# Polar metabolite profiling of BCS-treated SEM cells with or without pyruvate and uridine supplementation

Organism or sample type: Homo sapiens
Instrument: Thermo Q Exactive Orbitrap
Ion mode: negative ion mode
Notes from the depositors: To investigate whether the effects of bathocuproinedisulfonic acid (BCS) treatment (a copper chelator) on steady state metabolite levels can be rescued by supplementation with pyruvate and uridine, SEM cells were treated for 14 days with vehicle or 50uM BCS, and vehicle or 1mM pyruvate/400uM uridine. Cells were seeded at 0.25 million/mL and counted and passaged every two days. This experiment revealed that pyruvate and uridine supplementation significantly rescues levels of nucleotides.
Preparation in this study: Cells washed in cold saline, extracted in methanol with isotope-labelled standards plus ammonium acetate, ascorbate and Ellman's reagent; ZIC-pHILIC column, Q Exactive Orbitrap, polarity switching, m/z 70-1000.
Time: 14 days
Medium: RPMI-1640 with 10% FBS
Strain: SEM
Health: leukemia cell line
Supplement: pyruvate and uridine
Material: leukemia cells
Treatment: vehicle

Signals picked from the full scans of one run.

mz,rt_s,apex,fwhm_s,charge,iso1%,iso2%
306.967,262,2.5e6,13,-,-,-
112.987,262,1.9e6,19,-,-,-
243.986,262,1.4e6,11,-,-,-
206.990,262,1.3e6,9,-,-,-
168.045,262,1.3e6,23,-,-,-
262.983,264,1.7e6,11,-,-,-
123.986,264,2.4e6,37,-,-,-
234.969,264,2.2e6,7,-,-,-
228.997,264,1.4e6,15,-,-,-
154.996,264,1.4e6,6,-,-,-
88.106,264,1.3e6,18,-,-,-
110.991,265,2.9e7,48,-,-,-
123.009,265,1.3e6,7,-,-,-
258.010,267,6.4e6,26,-,-,-
106.996,267,3.1e6,6,-,-,-
94.996,267,2.5e6,12,-,-,-
201.021,267,1.8e6,29,-,-,-
189.992,267,1.6e6,13,-,-,-
140.982,268,1.2e7,35,-,-,-
153.992,268,1.2e7,12,-,-,-
353.975,268,1.6e6,13,-,-,-
139.023,268,1.5e6,16,-,-,-
258.018,269,2.3e6,25,-,-,-
258.090,270,5.1e6,12,-,-,-
234.985,270,2.1e6,5,-,-,-
335.016,270,1.4e6,4,-,-,-
395.007,271,6.1e6,22,-,-,-
155.976,271,1.5e6,7,-,-,-
164.017,271,1.3e6,10,-,-,-
87.885,273,1.2e7,32,-,-,-
171.015,273,3.9e6,102,-,-,-
87.996,273,3.4e6,7,-,-,-
198.002,273,2.6e6,25,-,-,-
112.987,273,1.9e6,22,-,-,-
352.980,273,1.9e6,16,-,-,-
189.979,273,1.6e6,6,-,-,-
205.974,274,1.9e6,15,-,-,-
228.008,274,1.8e6,16,-,-,-
207.982,274,1.7e6,19,-,-,-
200.013,274,1.6e6,19,-,-,-
395.941,274,1.5e6,6,-,-,-
243.985,274,1.4e6,11,-,-,-
154.985,276,9.5e6,113,-,-,-
107.991,276,6.1e6,117,-,-,-
258.087,276,3.8e6,9,-,-,-
202.987,276,1.7e6,37,-,-,-
94.996,277,3.2e6,9,-,-,-
812.923,277,1.7e6,7,-,-,-
394.744,280,1.8e6,4,-,-,-
122.991,280,4.0e7,44,-,-,-
110.991,280,2.6e7,6,-,-,-
259.970,280,2.4e6,16,-,-,-
124.987,280,2.1e6,54,-,-,-
791.017,280,1.9e6,6,-,-,-
257.864,280,1.8e6,6,-,-,-
154.996,280,1.4e6,13,-,-,-
246.985,280,1.3e6,13,-,-,-
258.004,281,4.3e6,98,-,-,-
395.035,281,3.4e6,6,-,-,-
258.018,281,2.6e6,13,-,-,-
257.937,281,1.6e6,42,-,-,-
203.995,282,6.4e6,105,-,-,-
257.872,282,6.4e6,43,-,-,-
212.984,282,2.6e6,60,-,-,-
261.974,283,2.7e6,7,-,-,-
214.987,283,2.7e6,88,-,-,-
173.007,283,1.6e6,26,-,-,-
214.995,283,1.3e6,22,-,-,-
395.181,284,2.9e6,10,-,-,-
257.963,284,5.3e6,10,-,-,-
123.994,284,2.9e6,100,-,-,-
138.968,284,2.6e6,7,-,-,-
232.986,284,2.3e6,10,-,-,-
153.988,284,2.2e6,22,-,-,-
189.992,284,1.8e6,9,-,-,-
395.941,284,1.7e6,9,-,-,-
94.996,286,3.2e6,12,-,-,-
258.097,287,3.0e6,4,-,-,-
257.959,289,7.8e6,87,-,-,-
106.996,289,2.7e6,15,-,-,-
257.877,289,2.5e6,4,-,-,-
154.995,289,1.3e6,6,-,-,-
196.979,290,1.5e7,104,-,-,-
258.977,290,4.2e6,7,-,-,-
88.107,290,1.7e6,28,-,-,-
110.991,292,2.7e7,20,-,-,-
87.885,292,1.5e7,16,-,-,-
394.763,292,2.9e6,18,-,-,-
212.017,292,1.9e6,44,-,-,-
152.985,292,1.4e6,7,-,-,-
258.025,292,1.3e6,16,-,-,-
394.896,293,4.0e6,7,-,-,-
262.984,293,2.6e6,13,-,-,-
261.204,293,2.2e6,108,-,-,-
395.163,293,2.2e6,4,-,-,-
189.979,293,1.4e6,16,-,-,-
138.988,295,3.5e6,13,-,-,-
108.003,295,2.0e6,15,-,-,-
261.980,296,1.7e7,106,-,-,-
233.981,296,1.4e7,104,-,-,-
217.986,296,6.5e6,102,-,-,-
87.996,296,4.2e6,4,-,-,-
201.001,296,2.6e6,98,-,-,-
167.004,296,1.6e6,12,-,-,-
258.018,297,2.2e6,12,-,-,-
232.974,298,1.7e7,104,-,-,-
87.885,298,1.5e7,7,-,-,-
140.982,298,1.2e7,29,-,-,-
170.995,298,9.8e6,105,-,-,-
245.981,298,8.1e6,102,1,21,-
94.996,298,2.7e6,9,-,-,-
88.107,298,1.7e6,9,-,-,-
260.968,298,1.6e6,7,-,-,-
78.905,298,1.3e6,25,-,-,-
231.982,299,1.9e7,98,-,-,-
205.986,299,1.3e7,98,1,14,-
138.989,299,3.3e6,20,-,-,-
112.987,299,2.0e6,12,-,-,-
152.989,301,1.8e8,119,-,-,-
138.020,301,2.7e7,107,1,9,-
257.970,301,1.2e7,60,-,-,-
352.981,301,2.1e6,32,-,-,-
243.985,301,1.9e6,9,-,-,-
205.974,301,1.9e6,10,-,-,-
335.016,301,1.6e6,17,-,-,-
167.988,301,1.3e6,9,-,-,-
258.010,302,6.6e6,34,-,-,-
216.979,302,5.4e6,100,-,-,-
87.996,302,5.2e6,6,-,-,-
229.959,302,4.7e6,23,-,-,-
153.988,302,2.1e6,6,-,-,-
123.986,302,1.6e6,26,-,-,-
200.017,303,1.7e7,105,1,13,-
175.486,303,2.1e6,12,-,-,-
257.981,305,2.2e9,107,-,-,-
259.984,305,2.4e8,105,1,9,-
169.992,305,1.4e8,107,-,-,-
273.976,305,4.4e7,107,-,-,-
139.989,305,2.0e7,105,-,-,-
140.982,305,1.3e7,41,-,-,-
351.978,305,1.2e7,107,-,-,-
305.970,305,4.1e6,73,-,-,-
225.997,305,2.9e6,56,-,-,-
124.987,305,2.2e6,34,-,-,-
198.986,305,1.3e6,9,-,-,-
110.991,306,2.6e7,7,1,8,-
231.990,306,1.9e7,107,-,-,-
213.992,306,1.1e7,107,-,-,-
215.995,306,5.1e6,100,-,-,-
87.996,306,4.8e6,6,-,-,-
175.010,306,3.8e6,85,-,-,-
177.979,306,2.8e6,28,-,-,-
189.992,306,1.6e6,20,-,-,-
174.984,308,8.5e6,107,-,-,-
106.996,308,3.5e6,20,-,-,-
138.002,308,2.6e6,61,-,-,-
258.018,309,2.2e6,40,-,-,-
258.984,309,3.0e8,107,-,-,-
303.974,309,3.5e7,104,1,16,-
244.973,309,6.5e6,64,-,-,-
398.967,309,5.1e6,61,-,-,-
198.002,309,2.7e6,35,-,-,-
168.045,309,1.9e6,12,-,-,-
228.997,309,1.7e6,22,-,-,-
261.990,309,1.6e6,7,-,-,-
78.905,309,1.4e6,39,-,-,-
395.186,310,2.4e6,12,-,-,-
262.983,310,2.2e6,4,-,-,-
307.022,310,1.8e6,78,-,-,-
396.021,310,1.7e6,26,-,-,-
394.756,311,5.0e6,13,-,-,-
189.979,311,1.4e6,6,-,-,-
258.010,312,6.4e6,33,-,-,-
394.748,312,3.2e6,8,-,-,-
257.967,312,1.5e7,110,-,-,-
226.008,312,4.6e6,60,-,-,-
256.973,312,4.4e6,41,-,-,-
138.968,312,1.7e6,26,-,-,-
395.051,313,2.2e6,6,-,-,-
122.991,314,3.6e7,37,-,-,-
227.005,314,1.4e7,100,-,-,-
199.010,314,1.2e7,105,-,-,-
257.970,314,1.2e7,13,-,-,-
257.865,314,3.0e6,18,-,-,-
134.007,314,2.5e6,94,-,-,-
229.999,314,1.4e6,7,-,-,-
138.986,315,2.9e8,107,-,-,-
259.977,315,1.9e8,107,-,-,-
197.987,315,1.5e8,108,-,-,-
230.990,315,2.7e7,102,-,-,-
257.995,315,1.5e7,104,-,-,-
277.975,315,4.5e6,93,-,-,-
123.999,315,4.4e6,89,-,-,-
201.992,315,4.0e6,64,-,-,-
153.988,315,2.8e6,7,-,-,-
350.975,316,8.3e7,107,-,-,-
242.982,316,1.2e7,103,-,-,-
395.035,316,3.5e6,10,-,-,-
275.979,317,4.5e7,104,-,-,-
153.992,317,1.2e7,67,-,-,-
112.987,317,1.7e6,18,-,-,-
87.885,318,1.8e7,12,-,-,-
395.000,318,7.0e6,86,-,-,-
171.988,318,7.0e6,105,-,-,-
306.967,318,2.7e6,7,-,-,-
232.993,318,2.7e6,8,-,-,-
308.981,320,3.5e7,101,-,-,-
199.982,320,7.9e6,105,-,-,-
301.011,320,2.8e6,66,-,-,-
88.106,320,2.2e6,29,-,-,-
108.003,320,1.8e6,31,-,-,-
184.023,320,1.5e6,7,-,-,-
229.986,321,2.0e8,107,-,-,-
395.020,321,9.9e6,18,-,-,-
395.948,321,5.5e6,6,-,-,-
257.945,321,2.8e6,67,-,-,-
87.996,321,5.6e6,6,-,-,-
173.007,321,1.9e6,6,-,-,-
202.987,321,1.4e6,12,-,-,-
172.023,322,7.6e6,100,-,-,-
261.995,322,4.9e6,64,-,-,-
106.996,322,3.4e6,6,-,-,-
174.002,322,3.0e6,70,-,-,-
262.983,322,2.2e6,22,-,-,-
235.977,322,1.8e6,39,-,-,-
154.996,322,1.8e6,42,-,-,-
152.983,322,1.3e6,6,-,-,-
352.970,324,7.3e6,105,-,-,-
198.990,324,1.1e7,108,-,-,-
398.958,325,5.3e6,85,-,-,-
394.912,327,1.1e7,27,-,-,-
395.007,327,6.9e6,10,-,-,-
262.988,327,2.7e6,86,-,-,-
396.021,327,1.9e6,21,-,-,-
260.992,327,2.8e7,100,-,-,-
257.970,327,1.2e7,20,-,-,-
230.981,327,6.1e6,12,-,-,-
395.169,327,5.3e6,12,-,-,-
795.940,327,3.3e6,53,-,-,-
307.989,328,5.0e7,101,-,-,-
394.758,328,5.7e6,11,-,-,-
352.981,328,1.9e6,13,-,-,-
189.992,328,1.7e6,19,-,-,-
206.990,328,1.5e6,13,-,-,-
394.896,329,4.2e6,20,-,-,-
260.980,330,2.6e7,88,-,-,-
257.873,330,5.8e6,18,-,-,-
152.985,330,2.5e6,7,-,-,-
152.984,330,2.3e6,10,-,-,-
153.988,330,2.2e6,12,-,-,-
140.991,330,1.4e6,10,-,-,-
257.953,331,7.3e6,29,-,-,-
395.968,331,4.1e8,101,-,-,-
394.992,331,1.5e7,98,-,-,-
277.995,331,4.5e6,49,-,-,-
162.002,331,3.8e6,104,-,-,-
94.996,331,3.4e6,12,-,-,-
791.017,331,3.1e6,25,-,-,-
106.996,331,3.0e6,10,-,-,-
307.003,331,2.5e6,7,-,-,-
198.002,331,2.3e6,23,-,-,-
305.978,331,1.4e6,6,-,-,-
396.960,332,2.0e8,98,-,-,-
394.924,332,1.1e7,10,1,17,-
306.949,332,2.0e6,101,-,-,-
308.990,333,6.2e6,60,-,-,-
204.979,333,5.2e6,102,-,-,-
123.994,333,3.0e6,13,-,-,-
88.107,333,2.5e6,18,-,-,-
139.023,333,2.2e6,31,-,-,-
123.986,333,1.9e6,13,-,-,-
790.942,334,4.3e8,72,1,36,22
87.885,334,2.1e7,12,-,-,-
276.988,334,1.6e7,80,-,-,-
87.996,334,6.7e6,18,-,-,-
98.743,334,5.1e6,102,-,-,-
321.984,334,4.8e6,45,-,-,-
394.965,335,2.5e9,102,-,-,-
309.984,335,5.2e6,78,-,-,-
87.883,336,6.1e6,28,-,-,-
395.178,336,5.0e6,4,-,-,-
135.986,336,4.8e6,114,-,-,-
94.996,336,3.5e6,10,-,-,-
138.968,336,1.7e6,12,-,-,-
352.981,336,1.7e6,12,-,-,-
278.983,336,1.6e6,50,-,-,-
205.974,336,1.5e6,7,-,-,-
258.025,336,1.5e6,34,-,-,-
258.099,337,1.7e6,6,-,-,-
306.985,337,3.8e8,104,-,-,-
153.997,337,1.9e8,98,1,6,5
274.980,337,6.8e6,101,-,-,-
185.969,337,4.5e6,104,-,-,-
228.978,337,4.2e6,8,-,-,-
138.988,337,3.0e6,16,-,-,-
188.984,337,1.8e6,6,-,-,-
173.007,337,1.3e6,15,-,-,-
397.963,338,3.4e7,100,-,-,-
395.020,338,9.8e6,6,-,-,-
258.094,338,3.8e6,9,-,-,-
395.914,338,2.2e6,86,-,-,-
151.981,339,6.9e6,101,-,-,-
201.021,339,2.6e6,16,-,-,-
259.970,339,1.8e6,12,-,-,-
112.987,339,1.7e6,12,-,-,-
184.023,339,1.4e6,13,-,-,-
243.985,339,1.4e6,6,-,-,-
395.166,340,3.2e6,7,-,-,-
257.937,340,1.3e6,13,-,-,-
258.088,340,4.1e6,4,-,-,-
257.867,340,3.3e6,3,-,-,-
232.986,340,2.6e6,7,-,-,-
153.988,340,2.1e6,6,-,-,-
88.107,340,2.0e6,18,-,-,-
168.045,340,1.9e6,7,-,-,-
257.992,341,9.3e6,6,-,-,-
394.761,341,3.8e6,5,-,-,-
206.990,341,1.7e6,9,-,-,-
184.961,341,1.3e6,10,-,-,-
228.012,343,2.5e7,12,1,11,5
758.970,344,9.8e6,41,1,23,16
198.014,344,4.2e6,21,1,23,-
272.002,346,7.2e6,13,1,15,-
269.039,346,5.0e6,10,-,-,-
395.170,346,1.7e6,3,-,-,-
367.007,347,2.5e6,61,-,-,-
380.986,347,2.2e6,28,1,16,12
181.992,347,1.2e7,25,1,8,-
89.024,347,9.6e6,27,1,3,-
138.002,347,5.9e6,12,1,8,-
129.019,347,3.7e6,7,-,-,-
80.965,347,2.5e6,13,-,-,-
94.980,347,2.1e6,19,-,-,-
167.005,350,4.1e6,27,-,-,-
255.233,351,2.3e6,143,-,-,-
91.022,352,1.8e6,22,-,-,-
219.175,353,2.0e6,41,1,23,-
138.002,355,4.3e6,21,-,-,-
112.988,358,1.7e6,6,-,-,-
99.009,361,2.7e6,9,-,-,-
130.087,362,3.5e6,19,1,6,-
137.104,364,2.8e6,18,-,-,-
112.988,364,2.2e6,6,-,-,-
85.029,364,1.5e6,28,-,-,-
347.026,364,1.3e6,19,1,16,-
129.019,365,1.3e7,30,-,-,-
111.009,365,2.9e6,21,-,-,-
190.036,365,2.7e6,30,-,-,-
391.033,366,3.9e6,22,1,13,-
409.043,366,1.4e6,20,1,13,-
142.999,367,3.6e6,18,-,-,-
233.030,370,4.0e6,39,1,10,-
99.009,370,3.1e6,4,-,-,-
555.021,371,3.4e6,36,1,23,-
537.008,371,1.9e6,35,-,-,-
157.123,375,1.4e6,146,-,-,-
727.999,380,2.5e6,42,-,-,-
362.993,381,3.7e7,63,1,15,-
275.013,381,3.2e7,64,1,12,5
245.015,381,3.5e6,65,-,-,-
726.996,384,7.3e6,40,-,-,-
351.012,389,4.3e6,78,-,-,-
257.981,390,1.9e7,3,1,12,15
394.964,393,2.3e8,3,1,18,8
257.981,393,5.2e7,3,1,13,14
306.985,393,2.5e7,3,1,11,8
790.941,393,1.9e7,7,1,34,23
138.986,393,6.1e6,6,-,-,-
229.986,393,4.1e6,3,-,-,-
169.992,393,3.2e6,9,-,-,-
260.992,393,1.7e6,3,1,9,5
394.965,405,1.2e8,3,1,17,9
257.981,405,1.7e7,3,1,13,15
364.990,405,1.6e7,3,1,15,8
335.017,405,1.5e7,108,1,15,8
306.985,405,1.3e7,3,1,12,8
790.942,405,4.3e6,6,1,34,23
409.043,405,2.1e6,3,1,12,-
426.937,405,1.3e6,3,1,14,11
142.999,416,1.6e6,18,-,-,-
394.965,419,9.2e7,3,1,17,9
257.981,419,1.8e7,3,1,12,10
306.985,419,8.3e6,3,1,12,8
790.942,419,3.4e6,6,1,35,-
152.989,419,3.2e6,6,-,-,-
138.986,419,2.5e6,6,-,-,-
169.992,419,2.0e6,6,-,-,-
229.986,419,2.0e6,3,-,-,-
142.999,422,1.8e6,11,1,6,-
121.029,424,1.3e6,6,1,8,-
394.965,425,1.1e8,2,1,17,8
257.981,425,1.1e7,2,1,12,13
306.985,425,9.3e6,2,1,12,8
790.942,425,6.3e6,6,-,-,-
152.989,425,2.4e6,6,-,-,-
138.986,425,1.5e6,6,-,-,-
169.992,425,1.4e6,6,-,-,-
173.009,428,7.8e6,30,1,6,-
128.035,431,1.7e7,12,1,6,-
146.046,431,1.8e6,9,1,7,-
